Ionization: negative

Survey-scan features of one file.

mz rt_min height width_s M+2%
173.875 9.01 1.2e1 3 -
528.090 9.01 1.2e1 4 -
159.872 9.02 2.0e1 3 -
580.070 9.02 7.1e0 7 -
114.936 9.03 9.1e0 3 -
146.937 9.04 1.2e1 6 -
162.984 9.04 9.1e0 6 -
125.871 9.05 2.9e1 4 -
136.876 9.05 1.2e1 5 -
174.830 9.06 2.3e1 7 -
195.815 9.07 2.5e1 5 -
510.032 9.07 3.3e1 7 -
236.104 9.07 2.8e1 4 -
512.034 9.08 2.4e1 6 -
531.092 9.09 5.6e1 4 -
168.837 9.10 4.1e1 44 -
520.054 9.10 3.8e1 8 -
135.898 9.10 1.1e1 8 -
100.929 9.11 2.0e1 5 -
141.865 9.11 1.1e1 3 -
162.843 9.12 3.7e1 6 -
197.809 9.12 3.1e1 5 -
556.020 9.12 1.2e1 5 -
157.861 9.12 1.1e1 3 -
647.311 9.13 1.6e1 3 -
117.930 9.14 2.1e1 5 -
159.871 9.14 1.7e1 7 -
178.862 9.14 1.6e1 6 -
693.308 9.14 7.1e0 5 -
115.920 9.15 3.2e1 37 -
339.192 9.15 1.5e1 8 -
145.933 9.17 1.0e1 4 -
100.939 9.18 9.4e0 6 -
127.870 9.19 2.3e1 16 -
555.999 9.19 1.2e1 4 -
160.839 9.20 3.8e1 5 -
510.042 9.21 1.7e1 3 -
141.867 9.21 8.8e0 5 -
293.172 9.22 1.7e1 5 -
136.874 9.22 1.6e1 6 -
161.865 9.22 1.6e1 5 -
522.056 9.22 1.0e1 8 -
236.107 9.23 2.3e1 5 -
199.804 9.23 2.1e1 5 -
174.831 9.24 2.4e1 12 -
236.103 9.24 2.2e1 6 -
138.872 9.24 1.0e1 3 -
178.978 9.24 9.8e0 3 -
339.201 9.26 1.4e1 3 -
102.948 9.27 3.2e1 18 -
146.938 9.27 1.4e1 5 -
221.155 9.28 1.8e1 6 -
101.939 9.28 9.6e0 5 -
135.900 9.29 1.0e1 7 -
118.991 9.29 8.9e0 3 -
206.828 9.29 8.1e0 5 -
137.010 9.31 2.7e1 2 -
528.088 9.31 1.1e1 2 -
122.898 9.31 7.1e0 6 -
339.202 9.32 2.4e1 5 -
145.934 9.32 1.6e1 5 -
162.981 9.32 8.1e0 5 -
510.033 9.33 1.4e1 3 -
531.085 9.34 3.4e1 6 -
103.918 9.34 1.3e1 5 -
151.881 9.34 9.1e0 5 -
117.927 9.35 1.8e1 5 -
510.027 9.35 1.3e1 4 -
528.099 9.35 1.2e1 4 -
162.840 9.36 3.5e1 14 -
115.920 9.36 3.4e1 16 -
172.833 9.38 4.8e1 13 -
368.974 9.39 3.9e1 7 -
118.928 9.39 7.1e0 6 -
127.874 9.40 2.6e1 3 -
195.810 9.40 3.3e1 8 -
134.877 9.40 1.8e1 6 -
141.872 9.40 1.2e1 5 -
100.931 9.41 1.3e1 5 -
160.842 9.43 5.6e1 10 -
137.007 9.44 3.8e1 5 -
162.839 9.45 4.5e1 7 -
117.931 9.45 2.5e1 5 -
141.865 9.45 1.2e1 9 -
103.917 9.46 8.1e0 4 -
100.926 9.47 1.6e1 4 -
197.808 9.48 5.1e1 15 -
179.843 9.48 9.1e0 7 -
103.922 9.49 1.3e1 4 -
164.838 9.50 1.8e1 3 -
137.010 9.52 2.8e1 9 -
136.897 9.53 1.0e1 4 -
122.895 9.53 1.0e1 8 -
170.834 9.54 6.4e1 33 -
143.869 9.54 1.1e1 6 -
316.730 9.54 8.1e0 6 -
115.922 9.55 3.0e1 3 -
162.838 9.56 5.7e1 6 -
339.195 9.56 2.3e1 6 -
170.836 9.57 5.1e1 2 -
368.975 9.57 4.3e1 5 -
103.918 9.57 1.3e1 4 -
207.833 9.58 1.0e1 7 -
199.802 9.59 3.0e1 5 -
141.870 9.59 1.8e1 10 -
172.827 9.60 3.4e1 4 -
174.828 9.60 2.8e1 13 -
100.932 9.61 1.9e1 12 -
125.874 9.63 4.2e1 34 -
164.837 9.63 2.2e1 9 -
151.876 9.63 9.1e0 4 -
201.803 9.63 7.6e0 4 -
138.872 9.64 1.1e1 10 -
195.812 9.65 6.0e1 26 -
199.799 9.66 2.8e1 3 -
102.945 9.67 1.4e1 5 -
137.011 9.68 3.4e1 8 -
143.869 9.68 1.5e1 3 -
145.937 9.69 1.0e1 6 -
339.203 9.72 1.6e1 6 -
168.839 9.73 4.2e1 3 -
170.834 9.74 6.1e1 10 -
146.943 9.74 1.5e1 5 -
199.803 9.75 3.7e1 4 -
177.847 9.75 1.1e1 5 -
137.009 9.78 4.1e1 16 -
103.920 9.78 1.0e1 4 -
153.870 9.78 8.1e0 3 -
168.835 9.79 4.4e1 7 -
100.929 9.79 1.8e1 10 -
136.900 9.79 1.5e1 4 -
136.870 9.79 1.2e1 7 -
316.730 9.79 9.1e0 9 -
368.975 9.80 4.6e1 10 -
485.272 9.80 4.1e1 15 -
531.280 9.80 3.4e1 5 -
521.251 9.81 1.1e1 7 -
532.266 9.81 9.1e0 4 -
143.863 9.82 1.1e1 5 -
135.904 9.82 7.1e0 10 -
249.183 9.83 3.0e1 3 -
199.807 9.83 3.4e1 5 -
117.929 9.83 1.6e1 5 -
129.866 9.83 1.1e1 3 -
157.861 9.84 8.4e0 4 -
103.925 9.85 1.1e1 3 -
160.842 9.87 5.6e1 28 -
170.834 9.88 5.7e1 7 -
531.272 9.88 2.1e1 4 -
117.926 9.88 2.0e1 5 -
145.929 9.88 9.6e0 14 -
172.829 9.91 4.9e1 4 -
531.283 9.91 2.4e1 6 -
134.982 9.91 7.6e0 7 -
177.849 9.92 1.2e1 4 -
195.812 9.94 5.3e1 6 -
136.873 9.94 1.8e1 5 -
157.866 9.94 1.1e1 3 -
521.242 9.94 1.1e1 4 -
160.845 9.96 4.9e1 4 -
114.934 9.96 1.4e1 5 -
170.832 9.97 6.1e1 8 -
199.806 9.98 3.8e1 11 -
162.982 9.98 7.1e0 8 -
127.873 9.99 2.4e1 4 -
100.935 10.00 2.1e1 4 -
249.183 10.01 2.1e1 5 -
138.871 10.01 1.2e1 12 -
126.886 10.01 9.9e0 4 -
208.832 10.03 8.1e0 3 -
172.833 10.05 5.6e1 22 -
721.370 10.05 4.2e1 4 -
485.272 10.05 4.1e1 5 -
712.348 10.05 9.1e0 5 -
195.810 10.06 5.7e1 4 -
531.276 10.06 3.0e1 15 -
145.932 10.07 1.0e1 5 -
160.843 10.08 5.7e1 8 -
117.926 10.08 1.9e1 6 -
318.725 10.08 7.9e0 3 -
201.807 10.09 9.2e0 5 -
126.880 10.09 7.1e0 4 -
164.835 10.10 1.6e1 6 -
137.009 10.11 3.2e1 10 -
159.869 10.11 1.8e1 5 -
134.987 10.11 1.1e1 4 -
118.903 10.11 8.1e0 6 -
125.874 10.12 4.7e1 39 -
146.942 10.12 1.1e1 6 -
135.897 10.12 9.1e0 4 -
176.829 10.12 9.1e0 4 -
195.813 10.13 6.2e1 4 -
100.930 10.13 1.4e1 6 -
143.868 10.15 1.2e1 4 -
117.930 10.16 2.2e1 7 -
486.270 10.16 9.1e0 4 -
102.947 10.16 2.0e1 26 -
125.877 10.17 3.7e1 4 -
160.840 10.18 6.2e1 5 -
137.007 10.18 2.8e1 3 -
